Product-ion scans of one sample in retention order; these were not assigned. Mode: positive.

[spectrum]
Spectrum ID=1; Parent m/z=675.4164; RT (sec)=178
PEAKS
133.085;100
155.069;78
177.112;86
221.138;77
261.134;52
265.164;52
305.160;93
349.187;91
393.212;76
631.353;46

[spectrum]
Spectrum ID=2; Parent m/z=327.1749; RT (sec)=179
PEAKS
107.070;24
113.060;9
133.068;14
137.058;20
163.072;12
163.133;100
164.136;24
267.268;10
285.276;31
296.131;12

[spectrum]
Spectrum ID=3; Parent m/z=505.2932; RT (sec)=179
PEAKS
133.103;9
137.092;7
151.148;7
193.159;26
194.164;12
211.169;100
212.173;12
221.084;6
373.224;9
503.152;8

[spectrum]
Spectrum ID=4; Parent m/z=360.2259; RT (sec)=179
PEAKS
133.084;36
163.077;19
230.111;17
252.127;26
274.143;15
347.169;14
349.184;100
349.687;65
357.669;53
358.167;14

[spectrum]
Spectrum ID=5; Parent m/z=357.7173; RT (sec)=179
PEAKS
133.085;12
252.127;7
296.153;7
338.193;32
338.696;15
346.707;21
347.209;8
349.185;100
349.686;31
350.186;10

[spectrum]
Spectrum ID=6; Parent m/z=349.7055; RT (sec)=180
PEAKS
133.086;6
185.115;100
186.118;16
208.101;4
230.112;11
252.126;8
274.139;4
305.157;6
338.696;9
339.199;5

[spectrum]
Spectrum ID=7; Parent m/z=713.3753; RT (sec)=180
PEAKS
131.085;76
132.088;79
190.967;79
213.076;76
267.048;79
324.091;72
406.264;76
661.746;100
695.339;72
701.881;72

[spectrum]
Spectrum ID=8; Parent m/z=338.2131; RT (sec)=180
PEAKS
133.086;18
166.091;11
177.112;11
188.104;12
219.124;20
241.135;11
263.148;15
329.188;100
329.689;32
330.189;11

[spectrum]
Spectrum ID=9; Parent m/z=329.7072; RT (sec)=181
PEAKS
133.086;81
144.077;62
149.060;36
166.090;77
177.112;59
188.103;100
210.117;94
232.128;53
311.127;22
318.699;83

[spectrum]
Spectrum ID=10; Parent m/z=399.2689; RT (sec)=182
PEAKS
133.087;18
189.048;10
382.219;53
382.721;33
383.227;20
390.732;75
391.195;10
391.234;24
393.211;100
393.713;36

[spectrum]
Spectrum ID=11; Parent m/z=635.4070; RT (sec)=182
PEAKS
131.069;18
133.086;100
134.089;23
177.111;70
178.116;22
221.139;48
265.165;24
309.188;24
310.196;25
371.223;16

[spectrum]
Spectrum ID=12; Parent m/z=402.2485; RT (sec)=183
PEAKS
205.086;31
217.084;92
219.106;28
315.086;48
330.113;47
368.118;33
383.149;98
393.213;100
393.712;41
394.217;30

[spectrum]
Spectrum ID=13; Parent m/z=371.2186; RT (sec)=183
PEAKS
133.086;30
230.113;14
241.135;15
252.126;14
263.149;14
274.140;12
360.207;100
360.708;48
361.209;15
368.720;19

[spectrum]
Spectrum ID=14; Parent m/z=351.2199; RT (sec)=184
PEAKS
133.086;52
166.090;19
177.112;40
188.103;27
199.125;22
210.117;21
221.139;22
232.129;18
340.210;100
340.712;50

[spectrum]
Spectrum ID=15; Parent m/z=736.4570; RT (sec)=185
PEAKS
99.044;11
100.050;9
155.115;10
221.141;13
349.183;16
481.266;12
680.434;12
719.411;100
720.407;50
721.410;10

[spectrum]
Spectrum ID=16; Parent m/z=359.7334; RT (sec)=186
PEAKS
133.086;16
188.102;9
232.130;9
340.209;39
340.711;21
348.722;28
349.223;10
351.201;100
351.702;33
352.202;12

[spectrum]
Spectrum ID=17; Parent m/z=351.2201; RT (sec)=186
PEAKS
133.085;51
144.077;13
166.090;24
177.112;30
188.102;24
199.123;17
210.117;28
232.128;14
340.209;100
340.712;50

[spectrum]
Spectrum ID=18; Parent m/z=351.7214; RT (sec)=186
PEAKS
133.086;92
144.075;59
166.089;64
177.113;85
188.103;59
210.114;63
232.129;46
254.144;53
340.712;100
341.212;48

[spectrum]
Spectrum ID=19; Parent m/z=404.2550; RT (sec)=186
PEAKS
133.086;32
177.109;12
219.124;11
285.160;11
393.211;100
393.713;65
394.214;23
401.196;16
401.724;17
402.226;13

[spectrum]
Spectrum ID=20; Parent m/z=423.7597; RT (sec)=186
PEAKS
133.084;24
390.742;12
404.175;12
404.234;21
412.746;19
413.248;39
415.224;100
415.725;27
416.224;17
421.764;12

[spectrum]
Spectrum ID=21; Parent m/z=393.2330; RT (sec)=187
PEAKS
133.086;33
177.111;11
252.128;13
263.150;13
274.140;17
382.221;100
382.722;52
383.224;17
390.733;27
391.234;20

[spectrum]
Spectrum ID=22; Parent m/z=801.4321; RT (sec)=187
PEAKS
127.073;61
135.084;61
239.064;58
275.095;58
280.100;63
490.280;61
498.254;100
706.239;61
785.403;76
799.406;61

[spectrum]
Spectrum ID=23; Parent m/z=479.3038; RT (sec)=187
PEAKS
111.044;81
133.086;100
281.164;67
317.173;61
338.193;72
360.205;94
382.218;63
435.263;78
468.261;88
468.758;54

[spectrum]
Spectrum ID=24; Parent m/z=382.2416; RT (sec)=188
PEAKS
133.086;41
177.111;25
197.111;14
219.123;19
241.137;22
263.150;32
285.162;22
307.176;18
373.214;100
373.715;41

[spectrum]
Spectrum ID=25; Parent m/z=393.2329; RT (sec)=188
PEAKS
133.086;50
208.102;19
252.127;17
285.160;18
318.169;16
382.220;100
382.721;55
383.224;16
390.734;32
391.233;46

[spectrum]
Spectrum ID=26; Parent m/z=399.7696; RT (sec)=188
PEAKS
133.086;10
252.126;9
274.144;7
382.219;44
382.721;21
390.733;53
391.235;33
393.211;100
393.713;32
394.213;12

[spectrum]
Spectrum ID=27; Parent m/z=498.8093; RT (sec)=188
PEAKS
107.049;41
281.153;24
317.177;63
318.181;25
479.274;30
487.791;30
488.291;21
488.796;20
490.269;100
490.768;71

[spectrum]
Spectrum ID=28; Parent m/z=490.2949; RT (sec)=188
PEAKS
133.087;55
177.111;27
243.119;49
305.166;32
393.214;32
479.277;78
479.779;100
487.791;71
488.290;80
488.791;51

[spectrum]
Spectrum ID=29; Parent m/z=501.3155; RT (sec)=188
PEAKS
133.087;24
199.098;23
337.106;38
437.220;27
490.272;100
490.767;78
498.255;30
498.758;46
499.282;30
499.781;40

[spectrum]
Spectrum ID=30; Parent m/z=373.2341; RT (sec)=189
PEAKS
133.086;52
177.113;36
188.103;21
210.116;20
221.138;28
232.130;20
362.223;100
362.724;53
363.226;19
370.734;30

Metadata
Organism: Homo sapiens
Mass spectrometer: maXis
Study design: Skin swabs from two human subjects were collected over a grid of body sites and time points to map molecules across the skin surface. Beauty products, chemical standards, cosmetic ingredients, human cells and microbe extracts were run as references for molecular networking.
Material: skin swab
Dataset: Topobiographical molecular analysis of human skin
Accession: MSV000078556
